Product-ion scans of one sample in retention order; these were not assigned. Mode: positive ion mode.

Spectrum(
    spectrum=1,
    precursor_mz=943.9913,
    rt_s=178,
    mz_values=[82.943,199.099,265.984,269.106,330.053,343.901,353.124,364.874,398.897,482.815,507.491,606.823,612.506,621.360,658.309,740.303,741.792,943.995],
    intensity_values=[10,9,13,13,9,11,8,10,10,11,10,8,11,9,10,9,12,100]
)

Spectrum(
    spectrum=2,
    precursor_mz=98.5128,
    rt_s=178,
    mz_values=[82.066,87.004,88.022,95.015,96.012],
    intensity_values=[14,77,9,21,100]
)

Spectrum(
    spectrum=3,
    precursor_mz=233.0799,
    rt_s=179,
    mz_values=[76.925,95.085,121.880,126.968,128.951,156.944,174.965,191.037,193.010,195.975,209.076,215.110,217.109,222.937,227.002,228.095],
    intensity_values=[17,41,70,58,52,41,36,66,41,50,95,44,100,25,38,48]
)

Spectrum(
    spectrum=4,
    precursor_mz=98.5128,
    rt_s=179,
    mz_values=[76.019,78.000,79.016,86.955,87.005,90.952,94.027,95.030,96.011],
    intensity_values=[27,56,15,36,100,21,20,13,79]
)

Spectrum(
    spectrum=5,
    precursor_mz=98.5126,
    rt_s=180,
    mz_values=[76.017,77.999,80.017,86.008,87.006,95.012,96.009,97.000],
    intensity_values=[16,29,13,19,23,15,100,14]
)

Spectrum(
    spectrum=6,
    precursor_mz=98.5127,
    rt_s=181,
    mz_values=[75.025,78.000,82.998,85.024,86.889,87.003,88.024,93.989,94.027,95.014,96.010],
    intensity_values=[8,9,10,10,6,35,26,6,7,9,100]
)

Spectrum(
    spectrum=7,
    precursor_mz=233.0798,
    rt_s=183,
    mz_values=[84.959,100.993,125.032,125.985,131.059,134.992,139.017,157.003,163.030,167.902,168.948,171.141,177.039,179.003,195.071,216.868,217.072,233.081],
    intensity_values=[9,9,14,10,12,11,12,14,11,13,9,13,12,12,10,9,8,100]
)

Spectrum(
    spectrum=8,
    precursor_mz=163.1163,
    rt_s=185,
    mz_values=[84.960,89.007,93.037,95.012,97.100,97.989,101.095,106.036,108.055,123.046,127.097,128.077,137.056,140.060,141.023,145.100,149.069,163.116],
    intensity_values=[33,24,46,20,31,26,18,29,19,21,34,30,77,55,20,20,51,100]
)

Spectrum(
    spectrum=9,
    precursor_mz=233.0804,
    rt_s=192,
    mz_values=[79.023,85.030,97.063,101.060,115.078,119.001,125.013,125.987,126.983,139.050,143.997,144.964,163.120,167.074,169.061,192.183,205.038,233.081],
    intensity_values=[17,12,40,19,14,24,18,14,20,14,15,14,15,20,19,17,15,100]
)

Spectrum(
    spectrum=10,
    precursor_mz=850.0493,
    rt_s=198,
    mz_values=[153.003,164.958,175.992,182.975,185.953,225.931,228.911,232.921,245.936,248.919,299.929,382.949,543.958,655.952,675.978,808.003,809.003,850.055],
    intensity_values=[6,8,4,5,5,5,11,6,4,8,7,4,6,8,7,100,19,17]
)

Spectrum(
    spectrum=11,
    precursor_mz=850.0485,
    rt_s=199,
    mz_values=[227.928,234.965,245.946,451.965,675.985,808.001,809.001,809.977,850.047],
    intensity_values=[7,5,3,3,11,100,14,3,13]
)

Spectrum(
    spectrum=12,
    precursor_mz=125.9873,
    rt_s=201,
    mz_values=[77.002,80.943,84.959,88.021,97.994,99.048,102.970,105.040,107.052,109.027,110.062,124.034],
    intensity_values=[10,6,100,11,9,9,23,10,8,9,10,11]
)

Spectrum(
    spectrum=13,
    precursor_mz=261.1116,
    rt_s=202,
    mz_values=[97.068,99.067,133.010,135.043,142.978,144.821,145.016,153.966,154.937,167.017,183.114,184.965,185.986,187.031,226.020,242.943,246.986,261.113],
    intensity_values=[12,17,24,14,21,16,12,12,13,15,27,14,22,16,16,18,20,100]
)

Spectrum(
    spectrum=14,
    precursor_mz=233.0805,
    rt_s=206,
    mz_values=[75.025,89.041,110.105,115.042,118.025,125.992,139.007,149.137,156.137,162.011,170.005,191.030,191.155,200.098,201.092,219.176,224.048,233.082],
    intensity_values=[10,8,7,12,7,7,7,7,7,7,9,9,9,8,8,10,7,100]
)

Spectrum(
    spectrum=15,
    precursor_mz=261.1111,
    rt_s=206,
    mz_values=[81.070,97.995,114.091,114.857,127.093,132.905,132.942,139.010,157.015,166.948,167.062,196.001,196.203,208.059,227.153,236.979,257.066,261.113],
    intensity_values=[11,8,11,15,8,16,8,9,8,12,11,9,10,14,10,12,13,100]
)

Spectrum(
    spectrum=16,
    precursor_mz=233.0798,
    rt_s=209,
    mz_values=[102.971,107.072,111.081,135.950,144.989,147.968,162.067,163.027,169.003,181.042,185.996,191.057,191.144,192.985,194.938,200.096,210.983,233.083],
    intensity_values=[10,10,8,10,8,6,11,10,10,10,5,8,10,6,9,6,9,100]
)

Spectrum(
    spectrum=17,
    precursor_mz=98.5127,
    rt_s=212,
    mz_values=[78.000,81.935,82.998,87.005,88.008,88.022,95.012,96.011],
    intensity_values=[16,7,9,100,9,9,10,40]
)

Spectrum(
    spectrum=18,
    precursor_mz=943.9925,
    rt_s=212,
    mz_values=[84.080,86.097,120.082,132.105,400.950,419.987,450.891,495.125,586.948,606.025,640.760,649.048,650.547,651.369,718.411,750.515,878.840,943.992],
    intensity_values=[9,7,10,7,9,8,8,8,6,9,7,6,6,7,6,6,9,100]
)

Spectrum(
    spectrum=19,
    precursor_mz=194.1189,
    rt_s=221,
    mz_values=[76.926,97.993,107.051,113.944,115.953,128.991,133.039,135.047,136.932,144.937,150.013,154.998,170.973,173.014,177.104,183.017,191.023,194.120],
    intensity_values=[10,9,9,9,9,16,16,35,9,6,14,10,7,9,14,12,9,100]
)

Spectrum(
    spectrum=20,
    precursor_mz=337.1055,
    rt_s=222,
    mz_values=[115.005,123.081,130.886,172.953,183.075,183.118,190.943,193.086,241.137,247.079,273.053,280.162,283.211,286.823,295.060,302.971,331.132,335.220],
    intensity_values=[67,49,56,44,52,75,64,64,82,72,56,49,70,52,64,52,59,100]
)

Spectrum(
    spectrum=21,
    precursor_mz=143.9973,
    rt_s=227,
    mz_values=[84.959,85.962,86.094,98.099,102.093,104.009,107.056,117.042,117.075,117.983,121.965,122.026,122.925,123.057,125.987,126.062,126.962,127.110],
    intensity_values=[100,13,6,12,11,28,11,13,12,13,12,14,15,6,12,15,12,15]
)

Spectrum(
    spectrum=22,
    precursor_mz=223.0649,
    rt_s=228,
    mz_values=[80.947,133.014,135.005,136.963,138.126,149.943,154.987,162.136,164.915,178.015,179.026,183.157,186.021,189.116,207.035,209.017,211.013,214.985],
    intensity_values=[55,54,100,51,38,38,37,52,37,46,49,34,44,73,44,76,37,55]
)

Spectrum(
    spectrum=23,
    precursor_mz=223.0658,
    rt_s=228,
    mz_values=[84.961,99.082,102.946,105.073,134.927,135.039,146.037,146.066,151.012,153.000,163.078,194.014,205.018,205.082,207.032,208.063,209.015,223.069],
    intensity_values=[42,43,36,38,15,40,60,23,46,35,60,33,26,36,38,32,40,100]
)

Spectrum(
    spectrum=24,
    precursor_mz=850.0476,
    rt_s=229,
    mz_values=[155.982,227.923,228.909,245.936,246.894,246.921,250.916,319.935,439.111,505.056,675.980,676.975,745.976,806.555,808.006,809.010,810.043,850.041],
    intensity_values=[5,6,5,6,5,12,8,6,6,5,18,5,6,5,100,27,5,19]
)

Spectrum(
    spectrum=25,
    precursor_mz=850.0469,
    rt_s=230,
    mz_values=[164.958,175.986,210.925,212.926,227.925,257.940,258.960,319.936,409.939,451.958,563.963,675.989,704.429,807.917,808.001,809.005,809.979,850.043],
    intensity_values=[7,9,6,6,11,6,6,7,8,8,6,17,5,8,100,26,5,15]
)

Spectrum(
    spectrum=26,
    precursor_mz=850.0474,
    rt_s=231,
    mz_values=[164.957,228.913,243.945,245.934,246.921,247.937,248.915,256.957,299.928,320.932,451.950,523.956,543.972,675.970,807.930,808.006,809.012,850.049],
    intensity_values=[8,12,8,8,10,5,6,5,8,5,9,5,7,11,7,100,20,10]
)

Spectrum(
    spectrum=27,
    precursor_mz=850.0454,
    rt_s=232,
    mz_values=[124.134,183.959,245.939,248.915,297.932,319.937,329.975,425.376,471.956,523.949,563.948,568.918,583.965,675.986,808.000,809.011,810.014,850.049],
    intensity_values=[5,6,7,7,6,5,6,6,6,6,5,4,10,13,100,11,6,13]
)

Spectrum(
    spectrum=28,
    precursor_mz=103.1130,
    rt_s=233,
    mz_values=[79.018,86.000,88.022,97.028],
    intensity_values=[43,6,100,33]
)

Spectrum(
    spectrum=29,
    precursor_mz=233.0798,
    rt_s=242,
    mz_values=[84.963,105.070,115.961,125.029,125.984,144.001,167.950,173.093,175.029,176.010,176.089,177.004,177.040,192.978,194.989,198.948,209.949,233.082],
    intensity_values=[17,14,10,13,15,9,16,20,9,13,12,11,13,14,15,21,18,100]
)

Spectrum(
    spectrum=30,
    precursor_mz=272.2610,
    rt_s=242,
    mz_values=[86.061,88.075,100.073,105.034,109.098,128.064,183.020,185.978,189.163,190.900,205.042,214.100,214.996,224.003,254.212,254.248,254.289,255.253],
    intensity_values=[83,20,39,35,20,22,19,24,24,20,34,17,21,23,34,100,24,28]
)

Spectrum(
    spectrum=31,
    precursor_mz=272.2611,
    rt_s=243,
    mz_values=[86.057,88.078,113.065,133.069,134.022,145.049,183.034,186.061,203.022,223.956,228.222,235.135,245.982,254.251,255.257,259.030,259.184,272.259],
    intensity_values=[7,8,7,9,9,9,8,7,8,12,7,8,9,100,17,8,8,95]
)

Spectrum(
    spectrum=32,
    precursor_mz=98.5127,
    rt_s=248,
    mz_values=[76.019,77.012,77.985,79.025,79.056,79.082,87.005,88.006,88.025,89.030,90.945,95.011,96.010,97.006],
    intensity_values=[10,6,10,6,4,3,100,10,19,11,9,12,65,10]
)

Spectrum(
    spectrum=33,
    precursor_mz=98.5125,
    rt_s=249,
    mz_values=[77.015,82.068,85.021,87.004,88.024,94.028,96.010],
    intensity_values=[6,8,13,100,40,33,49]
)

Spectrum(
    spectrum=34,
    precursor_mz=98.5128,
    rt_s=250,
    mz_values=[76.018,77.001,78.000,85.029,86.007,87.004,88.002,88.024,90.078,94.024,96.010,97.012],
    intensity_values=[11,19,15,17,16,100,14,19,6,12,96,15]
)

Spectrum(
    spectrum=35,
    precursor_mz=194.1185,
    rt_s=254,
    mz_values=[84.958,116.004,125.979,127.950,135.044,142.965,145.020,157.861,160.995,177.130,194.116],
    intensity_values=[17,11,9,15,30,7,14,4,24,11,100]
)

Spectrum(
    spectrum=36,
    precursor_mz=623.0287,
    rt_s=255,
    mz_values=[186.963,229.920,232.919,248.920,248.978,274.933,287.948,289.940,291.940,292.926,331.955,391.982,393.967,476.003,477.988,540.009,558.013,623.029],
    intensity_values=[41,59,42,51,48,69,40,41,48,47,43,47,70,48,50,92,58,100]
)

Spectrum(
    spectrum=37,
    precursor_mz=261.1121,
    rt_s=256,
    mz_values=[85.937,130.978,142.018,159.973,171.061,192.139,201.015,216.050,231.082,239.973,261.110],
    intensity_values=[8,7,14,13,16,9,17,16,9,12,100]
)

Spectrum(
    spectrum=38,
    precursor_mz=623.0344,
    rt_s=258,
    mz_values=[144.001,165.945,167.936,185.949,225.931,226.917,227.929,245.931,247.935,274.937,288.934,351.964,411.989,455.995,475.985,477.993,540.009,623.034],
    intensity_values=[29,29,28,31,42,32,100,48,32,37,33,66,29,41,30,38,99,97]
)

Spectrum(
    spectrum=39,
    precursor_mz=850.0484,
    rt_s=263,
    mz_values=[175.995,212.915,227.926,236.961,245.936,246.924,309.980,319.931,411.941,451.955,543.967,563.973,656.986,675.974,808.004,808.749,809.004,850.049],
    intensity_values=[5,5,6,6,9,6,5,5,4,4,6,3,4,12,100,3,11,14]
)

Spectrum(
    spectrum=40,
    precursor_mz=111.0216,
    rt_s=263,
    mz_values=[79.000,82.011,82.999,87.004,87.107,94.070,96.010,97.008,97.030,98.001,99.010,100.945,100.996,102.950,105.017,106.017,106.039,108.039],
    intensity_values=[13,9,12,89,12,12,100,31,11,21,21,10,16,12,19,36,13,11]
)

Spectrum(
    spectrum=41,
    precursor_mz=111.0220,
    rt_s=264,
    mz_values=[77.998,78.998,79.023,82.995,84.945,87.005,87.059,88.005,88.025,89.005,96.010,96.103,97.010,97.031,97.994,99.014,106.016,109.020],
    intensity_values=[6,16,8,6,8,94,9,31,13,8,65,8,100,15,7,15,35,28]
)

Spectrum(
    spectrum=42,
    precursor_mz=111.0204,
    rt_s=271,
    mz_values=[76.017,78.000,79.021,87.006,88.023,89.000,90.949,96.010,97.010,97.031,98.008,98.997,99.014,99.031,105.017,106.016,107.012,108.040],
    intensity_values=[18,20,11,100,56,13,10,100,84,23,8,12,32,10,40,22,8,10]
)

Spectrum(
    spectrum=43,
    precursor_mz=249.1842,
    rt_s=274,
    mz_values=[123.110,129.086,130.891,132.967,134.924,152.951,177.983,202.903,207.019,207.142,210.976,215.054,216.112,219.950,236.991,249.185],
    intensity_values=[7,8,6,8,8,7,9,10,6,9,10,4,8,8,7,100]
)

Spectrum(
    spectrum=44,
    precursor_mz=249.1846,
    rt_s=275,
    mz_values=[82.936,105.035,134.979,137.093,147.009,157.023,161.065,167.045,173.120,183.022,191.068,212.107,213.024,217.968,228.001,230.123,233.937,249.185],
    intensity_values=[7,7,5,6,6,6,4,6,7,6,5,7,5,4,6,9,9,100]
)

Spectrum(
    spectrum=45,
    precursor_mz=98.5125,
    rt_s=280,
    mz_values=[76.015,77.998,78.993,79.019,81.936,84.870,86.007,87.005,88.024,92.040,94.028,95.014,96.010,97.009],
    intensity_values=[22,10,15,11,13,16,4,84,39,16,19,35,100,13]
)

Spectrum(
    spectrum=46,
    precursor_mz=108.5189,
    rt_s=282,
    mz_values=[77.997,86.008,87.004,95.012,96.009,96.042,97.026,99.947,105.016],
    intensity_values=[13,12,100,23,48,14,4,6,26]
)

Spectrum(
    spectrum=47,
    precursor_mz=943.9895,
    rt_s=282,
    mz_values=[116.060,136.933,195.101,237.118,327.013,336.814,375.841,381.202,381.889,385.045,440.310,450.969,465.080,514.758,729.101,736.818,766.861,944.002],
    intensity_values=[11,8,7,9,7,7,8,9,7,9,7,7,10,9,10,8,8,100]
)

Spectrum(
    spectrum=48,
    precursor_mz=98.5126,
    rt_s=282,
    mz_values=[79.018,80.989,87.005,88.041,90.949,96.011,97.012],
    intensity_values=[26,5,64,18,14,100,46]
)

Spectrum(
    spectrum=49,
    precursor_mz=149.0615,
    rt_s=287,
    mz_values=[77.038,84.959,95.047,97.990,105.034,106.037,107.041,109.042,116.920,121.027,130.982,131.003,149.060],
    intensity_values=[8,6,6,7,43,12,6,15,5,7,7,6,100]
)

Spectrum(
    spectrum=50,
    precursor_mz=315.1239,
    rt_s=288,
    mz_values=[81.073,95.048,105.033,120.082,123.044,134.063,149.060,150.066,185.118,209.014,223.069,225.044,238.120,260.000,275.261,280.244,301.932,313.205],
    intensity_values=[8,7,33,11,10,9,100,10,9,8,17,23,9,14,10,11,7,14]
)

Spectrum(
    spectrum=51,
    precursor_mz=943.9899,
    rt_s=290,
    mz_values=[123.041,136.076,198.953,236.950,263.778,338.836,343.914,416.865,439.186,475.851,574.231,728.833,813.955,823.172,868.064,929.505,939.464,943.992],
    intensity_values=[19,18,17,15,13,15,13,19,13,13,13,14,16,17,13,13,15,100]
)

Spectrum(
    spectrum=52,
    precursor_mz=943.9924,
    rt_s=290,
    mz_values=[142.072,204.856,243.937,252.976,284.107,340.006,403.199,431.927,499.831,530.943,593.198,607.651,624.824,712.869,755.862,868.778,913.900,943.991],
    intensity_values=[14,22,16,20,14,15,14,23,14,15,30,24,16,16,16,17,18,100]
)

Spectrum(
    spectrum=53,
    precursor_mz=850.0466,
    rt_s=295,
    mz_values=[161.033,210.925,221.949,225.929,227.932,232.926,245.936,255.052,319.942,328.967,332.961,359.948,382.901,655.977,761.743,808.000,809.005,850.059],
    intensity_values=[3,4,5,4,5,4,6,4,7,5,4,4,4,5,4,100,31,17]
)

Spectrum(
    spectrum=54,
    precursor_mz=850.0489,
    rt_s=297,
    mz_values=[175.028,175.990,205.927,227.921,237.972,245.938,246.928,248.918,297.934,319.935,363.023,543.956,563.972,655.982,675.983,694.013,808.003,850.043],
    intensity_values=[11,8,7,7,6,15,7,12,8,8,8,15,9,10,18,7,100,17]
)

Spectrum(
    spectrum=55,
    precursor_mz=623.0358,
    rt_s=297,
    mz_values=[125.992,227.927,244.925,245.946,248.985,252.928,267.940,269.937,287.955,289.943,351.968,393.970,413.975,475.997,540.007,558.012,559.016,623.040],
    intensity_values=[34,49,35,37,37,30,44,39,41,49,38,63,60,65,100,39,30,98]
)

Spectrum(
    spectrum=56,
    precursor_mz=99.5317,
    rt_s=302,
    mz_values=[76.007,77.999,85.021,87.005,87.039,88.024,94.027,96.009,97.009,97.031,98.007],
    intensity_values=[19,42,38,35,10,100,17,64,48,36,41]
)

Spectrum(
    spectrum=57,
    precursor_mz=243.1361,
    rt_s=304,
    mz_values=[84.960,86.021,100.967,143.957,152.998,175.027,177.978,182.075,184.953,184.997,192.867,196.206,204.936,213.983,221.039,225.109,231.077,243.139],
    intensity_values=[16,9,11,12,16,13,11,12,11,9,10,13,15,12,15,16,12,100]
)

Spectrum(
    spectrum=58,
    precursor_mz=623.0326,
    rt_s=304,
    mz_values=[189.964,232.990,246.922,247.937,267.937,287.945,288.931,311.946,329.957,331.955,393.966,413.977,414.981,455.990,477.981,494.002,540.012,623.027],
    intensity_values=[28,28,66,45,34,41,31,55,32,37,29,28,29,65,34,28,31,100]
)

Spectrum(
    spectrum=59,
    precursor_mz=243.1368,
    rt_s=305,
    mz_values=[76.928,80.951,85.040,98.973,141.961,143.963,144.009,159.009,159.974,174.006,184.007,199.997,204.002,209.011,213.042,219.056,227.144,243.138],
    intensity_values=[7,7,5,6,16,6,5,6,11,4,8,6,5,6,10,5,7,100]
)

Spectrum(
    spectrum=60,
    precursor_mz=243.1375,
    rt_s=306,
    mz_values=[80.950,81.071,87.099,121.085,131.976,136.952,146.068,151.113,154.942,155.981,157.009,159.974,169.087,180.819,183.111,185.004,220.953,243.138],
    intensity_values=[4,10,4,7,7,5,7,6,5,7,5,8,5,5,5,7,5,100]
)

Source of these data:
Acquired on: maXis
Run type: blank
Project: CMI - UVA Fecal Metabolomics Rotavirus Dataset
MassIVE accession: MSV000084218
